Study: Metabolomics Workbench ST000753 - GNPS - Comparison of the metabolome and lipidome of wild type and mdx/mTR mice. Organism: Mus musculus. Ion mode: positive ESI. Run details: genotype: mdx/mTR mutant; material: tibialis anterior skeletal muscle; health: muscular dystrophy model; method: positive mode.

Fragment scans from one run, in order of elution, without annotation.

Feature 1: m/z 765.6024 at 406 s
184.0732 6
185.0764 4
186.0771 5
187.0807 2
386.2737 1
387.2786 1
579.5349 1
580.5366 8
610.5286 1
623.5124 1
624.5054 21
765.5972 100

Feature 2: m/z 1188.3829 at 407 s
184.0752 5
599.4854 5
653.5397 4
760.5872 75
782.5718 100
783.5549 7
786.5981 4
834.6024 48
856.5804 77
1188.3739 60

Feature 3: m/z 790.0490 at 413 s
184.0723 100
185.0757 36
186.0771 28
187.0772 4
386.2684 5
605.5422 8
649.5169 15
651.5380 5

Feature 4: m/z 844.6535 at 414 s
184.0730 10
703.5635 26
786.6006 100

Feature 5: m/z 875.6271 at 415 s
651.5323 100
774.5394 20
875.6245 43

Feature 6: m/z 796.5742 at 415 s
184.0729 4
627.5327 8
653.5412 17
654.5468 16
655.5518 70
796.5765 100

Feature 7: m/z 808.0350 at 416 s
184.0729 100
185.0764 10
625.5118 15
652.5399 22
653.5410 5
749.5134 15
786.6032 10
787.5986 16
788.6066 5

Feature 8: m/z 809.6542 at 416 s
184.0730 100
185.0760 7
626.5204 13
750.5117 19
786.5958 7

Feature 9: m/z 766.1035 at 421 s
164.0065 5
378.2805 11
379.2765 10
387.2913 34
388.2958 43
389.2931 5
579.5358 4
603.5400 14
624.5141 29
624.5425 9
625.5189 100
723.5027 15
748.5815 7

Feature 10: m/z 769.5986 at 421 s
341.3038 9
342.3076 8
627.5320 15
628.5349 100

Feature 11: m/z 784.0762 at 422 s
184.0723 100
185.0735 6
185.0848 7
628.5380 24
629.5161 6
642.5331 5
642.5733 8
781.0865 8

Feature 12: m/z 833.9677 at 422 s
184.0723 73
605.5530 4
774.6191 5
775.6046 100

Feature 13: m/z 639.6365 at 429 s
88.1126 33
264.2697 9
516.5122 3
534.5183 22
552.5168 6
552.5415 4
566.2219 2
566.2488 3
621.5887 2
622.2774 2
622.2976 15
622.3315 12
639.6403 100

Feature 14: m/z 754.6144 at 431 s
264.2675 8
390.3074 5
574.5504 18
592.5667 6
613.5535 100

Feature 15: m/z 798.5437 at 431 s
164.0063 1
184.0724 5
185.0765 1
487.2248 1
600.5743 2
618.5746 1
629.5515 3
655.5571 3
656.5610 2
657.5552 12
755.4969 14
780.6347 5
798.5493 100

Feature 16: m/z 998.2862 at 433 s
221.0821 1
223.0647 1
266.9960 1
281.0502 5
297.0825 2
341.0165 4
355.0679 13
371.1013 16
415.0422 1
429.0867 11
445.1195 12
503.1031 7
519.1386 2
824.5970 1
963.2391 6
963.2704 5
998.2888 100

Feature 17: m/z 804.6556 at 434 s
184.0727 30
663.5551 8
746.6022 100

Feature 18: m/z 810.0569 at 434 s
184.0731 100
185.0772 5
668.5747 16
669.5688 4

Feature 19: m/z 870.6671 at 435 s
184.0727 8
685.6130 6
729.5748 30
785.5891 5
812.6155 100

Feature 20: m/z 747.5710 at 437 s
184.0729 100
185.0758 19
605.5491 5
606.5530 65

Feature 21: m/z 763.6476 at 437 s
124.9999 8
184.0724 100
185.0752 44
761.1689 16

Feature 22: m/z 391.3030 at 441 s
149.0233 100
167.0337 14
279.1605 8

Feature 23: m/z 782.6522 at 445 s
184.0725 66
602.5883 6
639.5691 8
640.5738 13
641.5763 100
723.4945 6
764.6393 14

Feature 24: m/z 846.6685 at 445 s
184.0727 10
661.6112 5
705.5812 60
788.6165 100

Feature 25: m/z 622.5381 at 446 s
251.2390 6
299.2580 10
313.2795 6
323.2593 5
325.2757 30
337.2767 29
339.2914 16
363.2811 5
587.5067 100
604.6009 6
605.5182 27
605.5801 5
622.5434 80

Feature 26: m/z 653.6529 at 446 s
88.1136 30
264.2742 6
530.5342 6
548.5295 16
548.5612 3
566.5397 6
618.5775 3
653.6566 100

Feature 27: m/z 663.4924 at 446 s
383.1382 1
439.2065 3
495.2653 10
551.3287 11
607.3890 16
663.4882 100

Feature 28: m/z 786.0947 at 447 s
184.0733 100
644.5753 5
768.6359 6

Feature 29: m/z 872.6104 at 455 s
184.0736 4
309.2791 3
687.6269 22
731.5989 40
814.6343 43
872.6233 100

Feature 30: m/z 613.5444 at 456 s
313.2734 12
314.2739 22
315.2788 22
316.2859 11
338.2797 17
339.2810 19
340.2880 12
576.4940 7
577.5085 4
578.5093 100
596.5290 13
613.5475 78

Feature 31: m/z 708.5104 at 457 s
495.2641 7
551.3293 11
607.3903 17
663.4500 45
708.5109 100

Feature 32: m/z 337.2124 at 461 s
59.0623 100
337.2109 65

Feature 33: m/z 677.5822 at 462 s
59.0628 16
351.2332 1
380.2884 1
579.5409 6
642.5468 1
659.6295 1
675.4285 1
677.5803 100

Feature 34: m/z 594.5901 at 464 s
57.0733 2
59.0622 10
59.0695 2
264.2601 3
301.1400 2
335.2640 6
559.5255 2
559.5405 5
559.5896 2
576.5512 4
576.5776 6
577.5239 15
577.5781 9
594.5945 100

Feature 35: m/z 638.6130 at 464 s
264.2679 13
283.2682 5
313.2765 8
314.2744 19
315.2875 8
337.2729 5
338.2786 9
339.2823 6
340.2893 9
364.2939 12
365.3008 10
590.5883 5
602.5954 13
603.5245 100
620.6013 53
621.3170 6
621.5373 34
638.6052 87

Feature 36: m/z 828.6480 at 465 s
184.0728 9
197.0809 1
309.2812 3
629.6028 1
630.6066 2
645.4869 12
648.6184 4
666.6456 1
687.5621 1
768.5222 19
769.4835 17
785.5343 3
793.6132 4
810.6736 12
825.9984 1
828.6478 100

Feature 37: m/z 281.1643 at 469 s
122.0297 4
149.0229 55
150.0267 81
151.0284 100
205.0863 8
206.0894 10
207.0924 22
281.1645 32

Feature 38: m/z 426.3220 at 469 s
162.9470 14
184.0710 1
264.2621 10
409.4219 1
417.3061 1
417.3234 7
426.3235 100

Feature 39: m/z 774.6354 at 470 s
184.0724 14
633.5775 29
774.6290 100

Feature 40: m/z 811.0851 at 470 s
264.2679 28
612.6063 15
630.6182 44
648.6257 5
751.5742 5
792.6705 100
793.6763 8

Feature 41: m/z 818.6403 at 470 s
184.0718 12
656.6445 2
760.5832 38
818.6496 100

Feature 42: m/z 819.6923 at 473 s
184.0723 31
185.0749 4
612.6102 4
622.6115 47
634.5801 6
636.6324 14
640.6240 100
678.5583 4
760.6111 41
761.5856 57
802.6759 99

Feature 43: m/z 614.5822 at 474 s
313.2737 19
314.2781 34
315.2805 21
339.2898 15
340.2933 29
341.2959 23
578.5241 4
579.5262 100
597.5369 12

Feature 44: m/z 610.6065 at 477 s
59.0607 22
281.0507 16
311.2559 19
313.2743 69
326.3062 12
337.2638 16
354.3408 23
355.0634 23
543.5146 20
557.5447 10
561.5388 16
575.5049 100
577.5153 30
593.4824 11
593.5287 16
593.5682 9
593.5959 11
610.6107 86

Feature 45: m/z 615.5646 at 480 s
313.2791 4
314.2752 11
315.2790 10
316.2845 8
340.2914 11
341.2978 15
342.3019 10
578.5178 9
579.5195 5
580.5247 100
598.5461 5
615.5665 53

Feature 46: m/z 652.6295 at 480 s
59.0617 7
263.2401 9
264.2651 5
337.2822 6
353.2740 9
355.2834 59
379.2814 49
381.3035 28
407.3199 38
547.4721 66
575.5057 37
616.5963 9
617.5756 6
617.6100 7
634.6191 37
635.5870 6
635.6153 9
652.6361 100

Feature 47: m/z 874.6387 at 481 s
184.0727 6
689.6414 68
733.6107 30
816.6433 68
874.6476 100

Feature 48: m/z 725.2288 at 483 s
59.0643 7
335.1214 6
413.2745 4
553.3323 6
608.4012 6
609.3905 6
643.5272 100
664.4603 8
665.4578 35
665.5010 8
725.2321 73

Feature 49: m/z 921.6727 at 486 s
301.1376 8
643.5237 100
823.6509 4
921.6786 30

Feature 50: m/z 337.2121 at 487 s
59.0628 100
337.2124 50

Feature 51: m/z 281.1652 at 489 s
121.0278 5
122.0315 4
149.0234 60
150.0255 75
151.0269 100
205.0851 5
206.0891 11
207.0920 22
281.1673 32

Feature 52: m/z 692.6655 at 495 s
59.0630 7
301.1414 13
302.1429 11
395.3135 2
413.2661 28
414.2694 38
421.3248 3
577.5170 6
674.6358 2
675.4734 2
675.5911 5
675.6303 3
692.6619 100

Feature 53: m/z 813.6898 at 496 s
184.0727 16
264.2677 5
265.2714 3
615.6239 5
632.6328 3
633.6357 18
651.6474 3
795.6891 49
813.6870 100

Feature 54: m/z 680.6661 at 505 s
59.0629 10
381.2984 6
409.3300 6
495.2654 16
551.3270 21
575.5012 8
607.3893 30
663.4534 100
680.6647 68

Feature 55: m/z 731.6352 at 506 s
184.0730 100
264.2688 4
339.2915 5
590.5731 7
612.6015 11
612.6237 6
630.6184 66
646.5473 7
671.6061 7
671.6372 5
713.5711 5

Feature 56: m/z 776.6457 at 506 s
129.1019 1
184.0716 16
385.2727 3
392.2932 1
635.5503 1
776.6497 100

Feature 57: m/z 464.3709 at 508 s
74.0977 74
88.1155 3
382.4054 15
447.2577 4
447.3920 7
464.3771 100

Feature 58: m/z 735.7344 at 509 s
88.1131 22
184.0719 22
185.0751 3
264.2646 3
282.2741 1
612.6182 2
630.6162 15
648.6249 8
735.7355 100

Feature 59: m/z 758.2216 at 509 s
147.0656 2
184.0728 5
207.0331 2
221.0844 4
267.0002 1
281.0513 19
295.1050 1
326.9669 1
341.0187 8
355.0687 7
415.0356 6
429.0887 11
503.1085 16
758.2208 100

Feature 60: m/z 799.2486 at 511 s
59.0624 6
184.0714 1
391.2792 3
391.2957 1
392.2811 2
392.3134 1
739.5685 1
740.4681 2
740.5689 1
740.5900 1
797.0249 1
799.2428 100

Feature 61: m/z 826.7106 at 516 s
264.2690 14
628.6285 6
646.6500 33
664.6613 6
767.5442 4
808.7064 92
826.7054 100

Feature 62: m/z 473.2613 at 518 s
59.0630 11
88.1106 3
195.0640 1
301.1448 2
413.2490 1
413.2646 8
413.2843 2
414.2758 6
415.2635 1
471.7474 1
473.2672 100

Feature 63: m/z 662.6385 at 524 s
262.2533 13
264.2684 15
276.2646 4
280.2636 4
341.3029 4
626.6131 8
627.5822 5
630.6240 4
644.6318 100
662.6406 67

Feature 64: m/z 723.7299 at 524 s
59.0622 7
495.2651 12
551.3301 14
607.3893 24
663.4550 100
664.4620 5
706.5013 26

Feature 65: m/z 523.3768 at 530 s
59.0705 3
88.1130 3
132.1427 8
149.1303 10
163.1495 6
190.1004 2
191.1742 2
195.1011 2
197.0791 25
197.0899 4
237.1108 3
431.4419 4
473.3374 6
473.4693 6
491.3631 25
491.4792 8
505.3724 18
523.3802 100

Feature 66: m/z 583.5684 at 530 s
219.1744 4
313.2770 58
516.5139 5
565.5501 100
566.5661 11

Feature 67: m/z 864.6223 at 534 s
184.0714 9
806.5668 100
829.7188 5
864.6248 51

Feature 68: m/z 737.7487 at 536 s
88.1123 16
179.0025 2
184.0750 2
264.2667 2
438.3678 1
579.5352 7
604.5315 4
632.6314 11
650.6254 3
650.6503 3
677.5253 1
684.5697 2
688.6953 2
702.5762 12
720.5121 3
720.5818 2
720.6925 2
737.7421 100

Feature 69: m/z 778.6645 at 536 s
184.0711 7
221.0471 14
387.3000 5
461.2922 4
473.3310 24
489.3365 3
491.3402 4
579.5420 4
637.5214 3
701.5872 4
725.6003 9
731.5899 4
743.6227 76
761.6381 16
778.6619 100

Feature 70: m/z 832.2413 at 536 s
184.0720 2
221.0821 4
281.0500 7
341.0185 2
355.0692 23
415.0356 2
429.0901 4
503.1052 4
577.1292 2
691.6514 1
815.2081 1
832.2408 100

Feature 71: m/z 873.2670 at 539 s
59.0617 4
184.0722 65
185.0761 6
873.2642 100

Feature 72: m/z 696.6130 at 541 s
310.3053 2
328.3262 1
395.3155 2
397.3292 22
409.3316 2
412.3845 1
423.3436 26
523.4623 2
577.5183 31
581.5353 16
591.5471 4
647.6107 1
660.6663 2
661.6857 1
678.6771 16
679.4180 2
679.6485 2
696.6208 100

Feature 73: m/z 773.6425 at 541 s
59.0628 2
111.0906 1
184.0732 4
413.2642 1
474.3898 1
476.3840 1
601.5175 3
601.5441 1
602.5184 10
632.5904 2
708.4761 1
713.5399 1
737.7005 1
737.7429 1
741.6641 1
755.7584 1
756.6996 2
773.6323 100

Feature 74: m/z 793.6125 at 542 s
184.0720 7
651.5381 9
652.5363 100
735.5732 20
